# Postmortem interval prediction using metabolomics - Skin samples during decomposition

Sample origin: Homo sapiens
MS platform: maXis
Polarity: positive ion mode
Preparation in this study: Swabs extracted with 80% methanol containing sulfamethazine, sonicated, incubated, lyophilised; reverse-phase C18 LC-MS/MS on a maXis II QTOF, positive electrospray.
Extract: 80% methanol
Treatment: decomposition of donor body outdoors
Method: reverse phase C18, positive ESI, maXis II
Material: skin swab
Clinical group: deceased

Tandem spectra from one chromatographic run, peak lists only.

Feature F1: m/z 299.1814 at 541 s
95.0909=24
141.0912=23
165.8189=5
169.0878=25
169.1142=23
187.1454=36
204.1836=26
221.2110=10
234.2634=8
281.1124=16
297.2408=51
299.1852=100

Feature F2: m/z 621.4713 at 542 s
93.0589=16
141.1195=17
233.2146=17
323.2611=24
323.2916=53
337.2727=100
338.2388=19
465.3582=19
491.3157=28
505.3251=18
519.3585=25
618.4354=21
619.4440=37
619.4965=45

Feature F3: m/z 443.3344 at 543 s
105.0474=15
109.1014=18
125.0988=19
139.0917=17
235.1688=19
263.1829=16
279.0626=17
285.2737=19
316.0987=31
427.3593=21
441.2053=15
441.2664=15
441.3694=17
443.3409=100

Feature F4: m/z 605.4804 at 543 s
158.0633=13
247.2088=17
261.1162=19
275.1987=16
279.1949=15
293.2926=17
311.2143=21
348.2416=14
365.1355=32
589.4819=24
602.4761=17
603.4668=19
603.5417=17
605.4734=100

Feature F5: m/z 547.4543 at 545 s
95.0838=39
125.0986=26
147.1195=20
218.1953=22
235.1279=34
237.2272=31
291.1954=41
319.1823=21
337.0471=22
337.1097=25
365.1411=27
528.3846=26
545.3848=41
547.4561=100

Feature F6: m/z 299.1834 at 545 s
135.1085=13
153.1240=23
167.0981=11
169.1602=21
173.1311=15
201.1675=18
221.1225=17
233.1483=11
261.2102=16
279.1841=11
279.2147=19
280.2250=9
297.1389=16
299.1841=100

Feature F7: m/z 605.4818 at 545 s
189.1149=35
231.1686=39
251.2038=42
308.1983=35
319.2227=35
325.2346=66
335.3541=39
365.1282=100
366.1342=35
587.4536=51
588.5218=42
589.5851=37
602.4518=42
603.4562=49

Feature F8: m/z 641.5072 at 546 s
95.0896=19
97.1062=15
101.0630=17
111.0869=16
274.2071=16
295.2398=16
313.2742=23
325.1935=52
326.2143=15
337.1071=53
340.2824=15
399.3087=14
639.4876=26
641.5134=100

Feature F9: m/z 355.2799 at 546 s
149.1185=3
159.0936=4
183.1389=4
199.1884=2
201.8305=4
222.0613=4
239.2345=4
299.2050=3
325.1603=3
353.2174=6
353.3015=3
353.3632=1
355.2777=100

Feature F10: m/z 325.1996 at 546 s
108.0872=4
163.0652=7
193.1515=7
269.1229=6
287.1564=5
307.2706=8
325.1970=100

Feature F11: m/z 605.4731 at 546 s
127.1127=12
176.0797=11
213.0799=14
260.2465=12
275.2007=16
277.2210=10
325.2977=14
365.1071=18
365.1398=31
589.4667=24
602.4255=11
602.4456=15
603.4573=31
605.4804=100

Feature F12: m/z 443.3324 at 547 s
159.0902=6
162.1091=25
163.0743=11
179.0677=13
199.0841=13
200.0288=11
233.0793=33
333.1006=5
359.0951=4
441.3145=11
441.4206=18
443.3291=100

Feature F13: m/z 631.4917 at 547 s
124.0844=11
141.1149=13
151.1145=16
255.1891=11
280.2558=13
318.2168=12
338.1222=14
348.3078=15
349.3258=13
381.2979=14
411.2897=12
592.5073=13
611.5336=16
631.4901=100

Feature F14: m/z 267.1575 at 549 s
167.0915=80
209.1133=100
233.1902=85

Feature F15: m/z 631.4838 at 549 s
147.1175=6
157.1182=7
244.2098=6
275.1985=13
319.2277=7
337.1159=13
339.2896=19
340.2817=6
351.2565=6
377.2807=6
387.1743=7
529.4310=6
629.4702=16
631.4866=100

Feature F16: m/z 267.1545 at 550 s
127.0392=78
167.1095=49
249.1391=43
249.1866=100

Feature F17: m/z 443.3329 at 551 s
179.0694=11
184.1600=22
233.0597=15
234.0652=9
251.1677=9
259.0365=18
275.2545=16
340.9668=15
355.3434=9
372.3183=13
417.3332=14
427.3604=7
441.3629=18
443.3351=100

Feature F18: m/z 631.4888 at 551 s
211.1186=10
277.1704=10
280.2320=15
293.1934=13
315.2340=10
338.0909=11
340.2967=10
341.1994=13
342.3070=17
355.3185=10
365.1432=14
525.6436=12
629.4709=87
631.4860=100

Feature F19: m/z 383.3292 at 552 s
80.9455=34
108.0827=84
130.0515=69
189.1721=95
235.1142=93
257.1813=67
271.2417=100
365.2866=18
365.3245=67

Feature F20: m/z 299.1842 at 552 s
97.0965=34
163.0806=33
167.0852=84
183.1713=70
242.2476=58
258.1332=27
279.2233=58
280.2424=84
297.1473=100

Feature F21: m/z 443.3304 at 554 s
179.0509=16
260.1374=14
287.1016=15
293.1653=18
311.1964=14
315.0594=15
315.0947=16
316.1056=14
327.2427=16
371.1579=12
389.1080=18
389.1792=14
441.3298=23
443.3292=100

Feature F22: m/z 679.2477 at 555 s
336.9630=3
337.1045=35
338.1084=13
365.1350=100
366.0538=2
366.0793=3
366.1413=16
367.1182=3
367.1429=3
675.5089=2
676.4858=4
677.4443=4
677.4858=3
677.5328=6

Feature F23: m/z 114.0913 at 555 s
96.0796=25
114.0902=100

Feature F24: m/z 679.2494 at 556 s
207.0590=2
230.0307=2
296.2357=2
337.1039=37
338.1079=16
339.9851=2
365.1335=100
366.1377=32
435.2753=3
675.5023=4
676.4504=2
676.5115=5
677.3844=2
677.5106=9

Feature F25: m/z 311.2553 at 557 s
127.1117=10
196.1569=23
209.0649=16
226.0752=12
237.1138=20
261.2200=16
266.1586=23
270.2513=16
295.2167=20
309.0517=18
309.1317=15
311.2592=100

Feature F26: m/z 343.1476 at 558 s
105.0297=29
118.9480=17
163.0329=16
163.0775=100
164.0852=22
183.0966=11
237.1397=10
283.2469=7
340.2380=6
341.2491=27
341.3727=15

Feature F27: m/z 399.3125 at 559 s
163.1147=63
177.1062=82
198.1357=62
209.1390=38
227.1326=45
267.2202=68
270.2563=24
272.2556=36
397.3000=100

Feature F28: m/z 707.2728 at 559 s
101.0980=5
108.0856=5
117.0920=21
175.1284=15
194.1128=5
215.1477=5
233.1746=17
255.1564=5
291.1938=5
291.2254=7
365.1359=100
366.1378=19
505.3495=7
704.5198=6

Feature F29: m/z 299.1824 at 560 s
137.1279=9
151.1189=28
183.1386=10
233.1690=14
241.0979=12
248.9880=18
257.2248=17
279.2340=16
297.2907=20
299.1855=100

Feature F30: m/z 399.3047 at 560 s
220.2151=8
222.2295=6
241.1052=9
244.2155=6
299.1482=4
304.2549=5
381.3555=7
394.4412=4
397.1687=6
397.2596=6
397.3880=7
399.3098=100
